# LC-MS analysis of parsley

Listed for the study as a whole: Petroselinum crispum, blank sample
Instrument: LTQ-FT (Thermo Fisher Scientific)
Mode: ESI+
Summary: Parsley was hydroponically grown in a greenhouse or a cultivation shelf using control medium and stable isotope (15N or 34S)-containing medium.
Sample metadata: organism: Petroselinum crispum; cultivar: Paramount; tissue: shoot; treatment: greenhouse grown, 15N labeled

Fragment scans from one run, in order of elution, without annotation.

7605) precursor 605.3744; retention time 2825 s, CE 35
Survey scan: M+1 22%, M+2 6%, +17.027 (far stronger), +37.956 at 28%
# m/z	Relative (%)
190.9702	4
271.2151	23
281.1297	6
283.1580	5
284.9250	8
288.9489	8
333.2762	5
357.0459	15
412.2607	4
441.2385	9
451.1811	5
453.1161	8
517.3157	4
531.4778	6
533.1050	10
534.1927	11
547.2963	14
561.3995	28
575.3383	25
587.2794	100
590.1714	4

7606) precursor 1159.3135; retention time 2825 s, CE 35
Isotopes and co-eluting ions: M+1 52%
# m/z	Relative (%)
909.9875	100

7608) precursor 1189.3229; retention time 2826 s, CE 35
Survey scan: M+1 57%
# m/z	Relative (%)
805.1967	100
811.7710	14
830.1537	38
937.1771	23
964.9707	11
1013.1223	12
1024.3527	16
1027.3022	18
1069.2903	10
1077.7637	27
1146.4688	16
1171.8378	18

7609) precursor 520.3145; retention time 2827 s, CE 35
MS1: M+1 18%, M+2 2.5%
# m/z	Relative (%)
191.0243	7
192.0590	4
235.0654	7
235.9929	9
278.9532	4
280.0145	6
323.9748	6
368.0900	5
485.2816	16
486.0076	100

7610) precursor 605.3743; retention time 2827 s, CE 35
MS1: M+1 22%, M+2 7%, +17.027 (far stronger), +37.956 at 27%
# m/z	Relative (%)
241.1142	7
260.9493	5
265.1483	20
270.8936	14
304.9459	8
309.0529	8
320.9371	9
357.1635	32
391.2114	8
440.9850	5
453.2614	6
457.3737	8
459.4834	8
516.2468	11
533.3466	5
561.3207	12
577.1635	5
578.1162	11
579.5089	13
587.1766	100
588.0969	6

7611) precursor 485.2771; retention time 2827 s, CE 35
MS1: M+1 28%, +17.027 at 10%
# m/z	Relative (%)
146.9570	73
179.0637	17
189.0415	29
191.0331	78
206.9628	23
218.9895	11
233.1300	13
235.0888	74
236.9064	23
268.9256	8
278.9841	41
285.2319	19
287.3491	8
289.0056	11
323.0959	17
340.9390	9
361.0776	42
366.9446	22
377.2712	10
397.1890	9
413.4249	9
419.2150	8
430.3679	9
439.1189	11
441.2980	49
443.1906	12
467.3203	100
475.8366	13

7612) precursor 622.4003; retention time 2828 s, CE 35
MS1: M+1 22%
# m/z	Relative (%)
412.8356	8
419.4178	8
442.1113	4
466.3536	11
564.4178	7
580.4672	5
581.1802	5
596.3361	13
607.1268	97
607.7625	4
610.0755	100

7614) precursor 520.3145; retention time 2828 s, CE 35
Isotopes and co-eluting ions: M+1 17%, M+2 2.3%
# m/z	Relative (%)
190.9985	5
192.0149	6
234.9014	10
236.0766	6
278.8611	4
280.0215	4
368.1197	4
485.1642	24
486.0591	100

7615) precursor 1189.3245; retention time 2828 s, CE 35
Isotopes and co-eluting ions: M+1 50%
# m/z	Relative (%)
431.2374	33
507.6021	38
617.1510	35
698.1161	16
835.8439	61
943.1976	57
965.2266	17
1015.1587	55
1029.0974	34
1058.8398	23
1147.5140	100
1159.2708	43

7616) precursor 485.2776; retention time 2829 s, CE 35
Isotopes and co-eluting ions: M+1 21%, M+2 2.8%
# m/z	Relative (%)
145.1563	8
147.0322	79
178.9876	8
187.2348	6
189.0130	14
190.9976	100
197.0555	7
230.9740	6
233.0334	22
234.9915	85
265.1030	8
277.0947	22
278.9028	37
287.1113	20
313.2520	8
321.2904	23
323.2554	20
351.0240	12
361.1420	67
364.9875	9
366.9333	19
426.3639	8
441.1872	33
442.0761	7
443.1882	12
453.4767	7
456.1427	14
467.0712	41

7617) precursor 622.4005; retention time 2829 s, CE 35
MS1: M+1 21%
# m/z	Relative (%)
475.2628	4
551.3647	6
606.2470	26
607.2523	100
609.3298	8
610.2300	31

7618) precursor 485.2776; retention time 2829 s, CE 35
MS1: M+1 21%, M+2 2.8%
# m/z	Relative (%)
144.9299	11
146.9974	64
184.0378	16
190.1082	11
191.1287	76
192.2130	35
224.0717	14
234.0487	33
234.8951	10
235.9962	66
300.6919	12
311.0953	19
324.0356	40
361.1341	15
362.4343	21
384.1449	12
405.4236	10
409.0243	11
420.1577	32
431.4905	16
442.4781	34
444.1966	20
458.3956	42
459.4438	14
464.1263	34
468.3148	100
469.8083	13
472.4797	10

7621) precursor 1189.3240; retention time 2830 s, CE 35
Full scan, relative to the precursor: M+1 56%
# m/z	Relative (%)
565.4778	82
739.1890	96
811.3542	100
1147.1731	87
1159.2898	70
1173.6030	72

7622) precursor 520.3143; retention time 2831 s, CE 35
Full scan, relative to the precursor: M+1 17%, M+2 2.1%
# m/z	Relative (%)
190.9008	5
192.9950	4
235.0009	4
236.9893	7
280.9598	5
486.3951	21
487.0741	100

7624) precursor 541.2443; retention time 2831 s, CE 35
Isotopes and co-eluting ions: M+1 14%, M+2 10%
# m/z	Relative (%)
361.2408	8
405.3530	100
497.3240	15
508.9518	6
523.2400	30

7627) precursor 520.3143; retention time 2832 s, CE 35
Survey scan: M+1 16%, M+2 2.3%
# m/z	Relative (%)
237.0830	6
366.9567	4
486.4474	19
487.1378	100

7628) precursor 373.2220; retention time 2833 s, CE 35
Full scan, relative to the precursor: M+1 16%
# m/z	Relative (%)
135.1566	21
169.2128	10
193.0896	24
211.2354	42
221.0493	15
231.0545	14
238.9582	13
271.0029	50
300.2322	19
313.1863	17
313.9995	15
316.1270	6
318.7790	8
324.1649	7
327.1174	32
327.9330	6
331.1435	21
337.1719	10
345.2022	27
346.2071	23
354.3799	19
355.1297	100
359.0721	14

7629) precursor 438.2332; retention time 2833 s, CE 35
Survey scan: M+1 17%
# m/z	Relative (%)
147.0616	5
226.9515	6
240.8833	11
245.1411	5
254.3073	4
257.2221	6
271.1992	11
288.9603	14
294.9736	100
301.8047	5
303.3018	7
362.0644	5
364.8844	21
378.1811	5
382.2632	20
384.9793	6
395.3419	10
396.4539	4
402.3903	7
406.1473	6
410.4040	14
420.4608	55
421.1759	44
428.7403	7
429.4617	6

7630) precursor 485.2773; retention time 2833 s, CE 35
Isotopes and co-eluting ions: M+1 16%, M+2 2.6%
# m/z	Relative (%)
147.0341	28
147.9092	11
188.9709	7
190.0246	32
191.0471	40
192.0214	23
234.1461	33
236.1363	7
237.1421	8
244.0928	11
272.1373	17
309.2112	12
316.2439	14
324.1515	33
330.2394	32
354.1432	16
362.0227	42
366.3434	11
368.2088	11
370.2568	18
398.2760	15
438.4701	10
440.3695	9
442.2881	62
468.2023	100
469.2447	30
470.9737	13
471.7886	8

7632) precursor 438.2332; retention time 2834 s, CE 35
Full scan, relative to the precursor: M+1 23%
# m/z	Relative (%)
147.1059	15
149.0790	9
158.9745	20
185.8271	10
203.1567	9
222.8716	11
241.1746	100
270.8563	16
284.0422	12
288.9383	42
295.0535	75
301.2363	13
302.2303	8
304.8936	16
315.9863	13
318.3860	11
336.3190	9
361.0281	8
364.2867	10
379.1162	11
393.3411	16
395.3204	89
396.3427	7
402.2414	9
418.2717	7
420.8938	94
423.3230	8
424.3170	28

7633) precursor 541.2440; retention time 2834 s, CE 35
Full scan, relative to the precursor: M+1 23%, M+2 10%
# m/z	Relative (%)
405.2028	100
497.0756	16
509.4352	4
522.3899	9
523.1810	27

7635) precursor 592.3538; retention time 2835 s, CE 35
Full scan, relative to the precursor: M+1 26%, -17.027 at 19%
# m/z	Relative (%)
190.7844	8
234.9455	18
278.9554	16
323.1295	15
367.0704	11
411.1229	8
473.1429	9
528.6049	5
529.2158	11
574.5062	9
575.1331	100

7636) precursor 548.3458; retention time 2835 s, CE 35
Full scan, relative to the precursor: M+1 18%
# m/z	Relative (%)
176.8056	6
179.0214	6
188.9651	6
191.1677	69
231.2343	13
234.9639	70
261.3005	6
279.1954	45
283.2170	9
307.1755	6
310.2847	6
311.3531	6
323.1192	63
327.3099	8
328.3016	9
345.1935	11
348.9329	8
366.8852	35
411.0554	6
441.4102	8
442.8760	6
485.4082	100
490.5679	5
494.1859	10
505.2574	22
518.0674	6
530.0538	14
533.0993	19

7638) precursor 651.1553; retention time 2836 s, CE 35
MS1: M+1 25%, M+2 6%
# m/z	Relative (%)
271.0563	100
433.1302	24
519.0679	9

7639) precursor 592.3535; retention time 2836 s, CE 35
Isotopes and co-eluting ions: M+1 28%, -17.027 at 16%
# m/z	Relative (%)
190.9463	10
234.9740	19
279.1286	12
323.2344	15
367.1333	12
411.1154	7
454.8839	7
473.1869	7
528.9800	17
574.5113	8
575.2195	100

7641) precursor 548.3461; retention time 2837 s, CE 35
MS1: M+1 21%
# m/z	Relative (%)
189.0881	4
191.0148	39
235.0026	48
264.9548	7
266.9417	4
278.8500	25
283.1940	4
296.9421	10
322.9256	23
337.2402	6
366.6509	12
369.1035	5
485.2251	100
504.2979	4
510.6899	6
516.2576	4
530.1346	9
531.2770	6

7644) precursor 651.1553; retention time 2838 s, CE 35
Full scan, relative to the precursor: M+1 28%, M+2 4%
# m/z	Relative (%)
271.0927	100
272.0302	89
433.0601	20
434.0272	35
490.2502	7
520.2068	8

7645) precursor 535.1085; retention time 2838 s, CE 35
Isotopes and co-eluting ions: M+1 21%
# m/z	Relative (%)
287.0421	100
449.0383	21
517.0055	5

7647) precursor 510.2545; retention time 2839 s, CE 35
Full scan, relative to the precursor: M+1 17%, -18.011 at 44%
# m/z	Relative (%)
243.1170	14
289.2761	17
342.0576	30
350.2708	34
389.1937	94
410.3477	30
425.6568	100
434.1595	27
450.3461	49
452.4113	60
467.4618	33
474.2408	47
479.5696	21
480.3026	49
482.2332	39
483.1273	24
492.1382	78
493.3084	89
496.0912	66

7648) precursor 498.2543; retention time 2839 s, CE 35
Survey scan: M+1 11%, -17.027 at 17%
# m/z	Relative (%)
267.0865	8
269.0580	6
289.1427	7
290.2704	24
334.3494	7
335.3705	17
336.1967	26
338.7201	4
349.0897	4
350.2373	11
362.3553	8
401.3020	11
405.1496	7
407.0441	8
412.4534	8
427.3765	14
440.0183	11
452.0399	9
454.2820	100
455.3789	12
456.4007	8
467.7902	10
470.1649	5
475.7449	18
481.2896	39

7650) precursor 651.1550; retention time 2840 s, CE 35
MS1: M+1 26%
# m/z	Relative (%)
271.0432	100
272.0409	82
273.0590	61
432.9889	19
434.0667	19
435.1757	37
491.1088	8
521.0242	6
635.2596	4

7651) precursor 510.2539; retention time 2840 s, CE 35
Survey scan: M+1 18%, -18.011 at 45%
# m/z	Relative (%)
261.9651	100
267.0164	90
270.8017	35
317.3857	31
318.1946	43
356.2169	53
378.9694	65
386.3918	53
389.1454	34
398.1486	54
421.9479	48
434.3494	29
466.0662	37
474.0366	50
483.4257	89
492.5192	27
493.3574	79
496.1904	22

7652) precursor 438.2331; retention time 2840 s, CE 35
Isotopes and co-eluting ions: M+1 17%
# m/z	Relative (%)
245.3056	7
271.0430	6
286.1243	4
289.2273	33
296.3624	5
313.2431	4
349.1705	5
353.2391	15
360.8939	10
363.2612	10
378.7154	4
381.3401	5
394.3913	11
395.1663	100
396.2998	20
411.1736	9
421.2304	53
423.6779	6
424.4577	7

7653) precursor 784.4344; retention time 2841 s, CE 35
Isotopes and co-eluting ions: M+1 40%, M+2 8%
# m/z	Relative (%)
235.0316	19
247.0197	7
248.9537	14
270.9070	16
271.9822	15
278.9450	15
293.0490	13
323.0258	13
335.0164	7
337.0338	13
364.9535	5
367.0285	14
378.7883	8
380.9474	14
410.9798	9
422.9681	5
425.0557	7
519.0461	19
520.1682	44
642.9573	11
651.1741	6
652.1119	34
686.9360	5
688.6841	5
703.1252	10
730.4924	36
731.1830	100
766.2742	21

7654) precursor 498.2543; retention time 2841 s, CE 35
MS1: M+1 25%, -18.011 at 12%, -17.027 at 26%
# m/z	Relative (%)
269.2484	17
271.0030	7
274.9277	6
289.9941	6
294.2659	4
305.9864	12
320.7542	12
325.0975	6
336.1959	8
338.9890	14
346.3068	7
366.2049	7
374.4355	11
388.2736	4
399.4025	6
413.1693	26
435.2679	24
440.2436	6
454.3645	72
455.0759	6
467.2674	8
469.0479	8
470.2780	18
471.2487	14
480.1235	100
481.2029	14
483.2040	4
484.2834	17

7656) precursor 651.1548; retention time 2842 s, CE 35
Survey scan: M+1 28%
# m/z	Relative (%)
271.1435	100
272.0964	64
273.0903	59
433.0593	14
434.1490	18
435.1385	37
491.0928	6
521.2517	4

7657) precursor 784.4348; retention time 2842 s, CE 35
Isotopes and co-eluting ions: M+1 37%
# m/z	Relative (%)
235.0585	13
248.9920	7
271.0442	7
272.0952	6
279.0156	12
293.0610	8
323.0253	10
334.9632	5
336.9329	7
366.9252	9
378.8325	4
380.9890	6
411.0002	6
423.0355	4
519.1725	11
520.2360	22
642.9958	5
651.0905	5
652.1041	17
687.0737	4
688.8207	6
703.0584	5
730.9119	100
766.3334	11

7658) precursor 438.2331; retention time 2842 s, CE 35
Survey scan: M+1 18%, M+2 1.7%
# m/z	Relative (%)
225.1993	4
245.2337	4
246.0341	4
287.2328	6
289.1006	32
313.2039	10
377.2904	7
383.2224	5
395.2642	100
403.0918	4
410.3727	5
411.0650	13
412.4991	5
421.3124	53

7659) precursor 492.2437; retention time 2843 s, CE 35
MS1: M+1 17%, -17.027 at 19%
# m/z	Relative (%)
195.0904	14
204.2194	12
209.1646	39
239.2978	14
272.1241	10
287.3096	15
294.3096	20
295.0619	35
298.2075	16
313.3059	19
317.2214	13
329.9177	25
338.0933	11
356.2497	17
358.0239	13
367.1203	19
369.2841	14
389.3462	14
396.2757	12
404.3763	16
415.1956	15
433.3372	32
438.9133	14
455.6746	25
456.9984	26
461.4853	21
464.2048	35
474.3470	100

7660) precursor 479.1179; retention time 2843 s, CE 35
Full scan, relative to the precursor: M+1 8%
# m/z	Relative (%)
317.1150	100
461.1296	13

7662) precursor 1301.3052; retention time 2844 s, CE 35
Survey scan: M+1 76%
# m/z	Relative (%)
483.5079	19
651.0693	73
826.5269	26
908.4545	33
1125.4645	50
1166.8374	41
1268.4272	100
1283.6532	26

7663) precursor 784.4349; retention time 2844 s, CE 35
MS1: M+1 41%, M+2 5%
# m/z	Relative (%)
234.9305	8
236.0937	5
248.9583	5
271.0726	6
278.9402	10
279.8915	8
293.0151	6
324.0536	4
336.9700	5
367.2548	6
380.0214	6
512.1068	5
521.0505	11
605.3216	6
653.1546	6
689.3844	4
690.0715	7
704.0589	5
731.1005	24
732.0903	100
767.1934	24

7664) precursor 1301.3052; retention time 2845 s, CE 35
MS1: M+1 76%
# m/z	Relative (%)
784.3885	45
905.3568	32
911.3147	75
927.3361	25
952.4579	67
1103.2943	92
1139.3044	64
1158.4122	36
1269.6689	20
1283.9807	83
1294.0762	100

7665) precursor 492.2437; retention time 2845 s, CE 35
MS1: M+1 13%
# m/z	Relative (%)
163.2097	20
198.0843	15
244.1618	32
277.2415	23
285.1686	53
293.1505	52
312.3673	16
318.3227	19
331.2198	73
343.0790	15
360.0436	69
401.3138	21
405.2139	17
414.6826	30
421.3023	34
424.3643	20
425.2152	56
429.2343	14
432.0798	27
433.3902	59
450.2768	23
457.0188	36
464.1464	33
474.0269	91
475.4017	100
476.2814	70
478.4148	31
481.4227	50

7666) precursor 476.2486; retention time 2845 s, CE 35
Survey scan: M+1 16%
# m/z	Relative (%)
147.0364	10
175.0795	43
193.0038	30
228.2492	5
235.1045	7
297.0531	6
440.9680	100
458.0565	9
459.2417	18

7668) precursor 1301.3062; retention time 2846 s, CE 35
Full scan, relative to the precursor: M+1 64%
# m/z	Relative (%)
681.4749	26
707.8323	24
712.5714	61
1053.6267	24
1267.9663	23
1277.2173	100
1282.8682	40

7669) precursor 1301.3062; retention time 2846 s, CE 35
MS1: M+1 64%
# m/z	Relative (%)
592.3597	24
645.3687	22
759.4874	100
860.1318	21
947.1628	26
977.3868	29
1064.5796	51
1124.6949	23
1235.2002	52
1283.3365	34

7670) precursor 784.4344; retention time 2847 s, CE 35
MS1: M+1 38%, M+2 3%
# m/z	Relative (%)
234.9800	13
236.0790	4
247.0892	7
249.0718	5
250.0656	5
278.7770	12
279.9583	4
294.0584	4
323.0616	5
324.0505	5
335.9490	5
368.1982	7
381.4374	7
412.2366	4
423.9139	5
556.0426	5
605.4769	7
643.5720	6
653.1833	6
703.9086	9
731.1087	17
732.0680	100
767.3710	28

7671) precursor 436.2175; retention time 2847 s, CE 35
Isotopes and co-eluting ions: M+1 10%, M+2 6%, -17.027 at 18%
# m/z	Relative (%)
196.8380	6
271.2313	79
272.2407	100
274.1346	45
278.0377	7
284.1933	11
295.8895	8
311.6733	27
345.2521	12
361.8716	15
377.3227	11
378.1419	12
381.1776	21
389.1994	11
391.0183	15
393.0662	58
400.2493	9
406.2166	14
407.2016	15
409.3160	11
413.1608	17
418.2431	92
419.4197	57

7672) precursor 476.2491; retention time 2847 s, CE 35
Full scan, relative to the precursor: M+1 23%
# m/z	Relative (%)
147.0134	6
175.0144	78
193.1103	38
228.1187	11
235.1337	8
297.1701	5
344.1502	5
423.1189	6
439.8888	5
441.0331	100
458.0633	16
459.1637	23

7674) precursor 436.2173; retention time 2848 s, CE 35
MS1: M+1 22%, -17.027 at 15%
# m/z	Relative (%)
137.8929	15
187.1818	13
241.1066	15
245.0460	8
245.7326	11
248.7947	10
259.3120	11
271.2487	10
272.0989	100
273.3409	38
274.1354	50
275.2165	9
284.2411	11
357.2729	7
380.0648	12
389.1192	10
390.0550	8
392.4613	7
393.3209	26
399.0450	9
400.1267	11
412.3162	8
416.8724	7
418.3675	19
419.3383	38
422.2809	58
